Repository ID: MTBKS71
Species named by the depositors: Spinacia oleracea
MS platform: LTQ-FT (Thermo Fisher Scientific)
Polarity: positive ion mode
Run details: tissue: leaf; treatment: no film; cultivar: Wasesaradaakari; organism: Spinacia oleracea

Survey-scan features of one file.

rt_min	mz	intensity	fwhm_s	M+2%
7.62	343.124	9.3e3	12	-
7.65	540.613	1.9e4	33	-
7.65	981.475	1.1e4	57	-
7.65	263.017	9.4e3	25	-
7.65	308.001	7.4e3	12	-
7.68	691.070	1.5e4	12	-
7.68	531.065	8.8e3	37	-
7.68	812.420	7.4e3	61	-
7.75	981.977	1.2e4	46	-
7.75	1140.659	8.6e3	61	-
7.81	343.124	7.3e3	17	-
7.84	614.256	1.4e4	19	-
7.84	1139.655	1.1e4	67	-
7.84	394.883	9.3e3	8	-
7.84	425.256	8.7e3	11	-
7.84	236.184	8.6e3	10	-
7.84	1105.632	7.9e3	13	-
7.87	502.570	9.0e3	10	-
7.87	394.879	9.0e3	17	-
7.87	460.691	7.4e3	13	-
7.94	379.039	1.7e4	298	-
7.97	350.117	1.6e4	35	-
7.97	502.586	8.0e3	8	-
8.07	614.277	1.3e4	28	-
8.07	1382.066	7.6e3	42	-
8.10	552.856	8.2e3	18	-
8.10	249.206	7.4e3	8	-
8.10	361.154	7.2e3	16	-
8.13	614.294	1.2e4	12	-
8.13	789.796	9.2e3	14	-
8.13	394.906	7.7e3	12	-
8.13	425.282	7.4e3	12	-
8.20	789.775	9.0e3	36	-
8.20	309.998	7.5e3	48	-
8.23	614.268	1.1e4	24	-
8.27	236.184	1.1e4	14	-
8.30	541.281	1.0e4	14	-
8.37	308.001	8.1e3	79	-
8.40	691.058	1.3e4	38	-
8.47	691.077	9.4e3	16	-
8.47	789.795	8.6e3	10	-
8.51	691.066	1.0e4	14	-
8.51	614.285	1.0e4	14	-
8.51	552.855	9.0e3	14	-
8.54	309.998	7.6e3	39	-
8.54	551.353	7.4e3	26	-
8.58	350.117	1.5e4	57	-
8.64	541.282	8.0e3	40	-
8.67	540.613	2.7e4	56	-
8.67	249.206	8.1e3	19	-
8.71	614.258	1.2e4	25	-
8.71	691.037	1.2e4	10	-
8.71	552.834	1.0e4	14	-
8.71	789.751	8.9e3	16	-
8.71	502.578	8.0e3	23	-
8.71	921.370	7.5e3	8	-
8.74	236.184	8.3e3	26	-
8.77	540.947	1.8e4	176	-
8.77	360.150	8.7e3	25	-
8.80	691.021	1.0e4	19	-
8.80	614.244	9.2e3	17	-
8.80	552.821	8.0e3	17	-
8.83	614.270	1.2e4	17	-
8.83	552.843	1.1e4	10	-
8.83	1382.046	7.6e3	25	-
8.87	691.046	1.2e4	17	-
8.87	789.763	9.8e3	25	-
8.87	236.184	9.2e3	14	-
8.87	394.888	7.6e3	21	-
8.87	1105.653	7.4e3	25	-
8.87	425.264	7.4e3	16	-
8.87	921.386	7.4e3	37	-
9.03	551.353	8.7e3	19	-
9.12	691.073	1.2e4	17	-
9.12	552.860	1.0e4	21	-
9.12	502.601	7.6e3	23	-
9.16	614.287	1.2e4	21	-
9.16	534.146	1.1e4	7	-
9.19	614.274	1.5e4	17	-
9.19	650.208	1.4e4	7	-
9.19	552.849	1.3e4	7	-
9.19	251.070	1.2e4	5	-
9.19	789.779	1.2e4	13	-
9.19	394.895	1.2e4	17	-
9.19	425.271	9.0e3	21	-
9.19	812.420	8.0e3	126	-
9.25	350.117	1.6e4	16	-
9.25	789.794	9.8e3	17	-
9.25	425.280	7.5e3	21	-
9.28	460.709	8.2e3	19	-
9.31	691.052	1.2e4	12	-
9.31	789.764	9.4e3	20	-
9.41	552.831	9.4e3	18	-
9.45	614.286	9.2e3	8	-
9.51	614.264	1.1e4	20	-
9.51	691.046	1.0e4	18	-
9.51	552.840	8.3e3	24	-
9.55	785.314	1.1e4	59	-
9.58	691.022	9.5e3	16	-
9.58	614.243	9.5e3	12	-
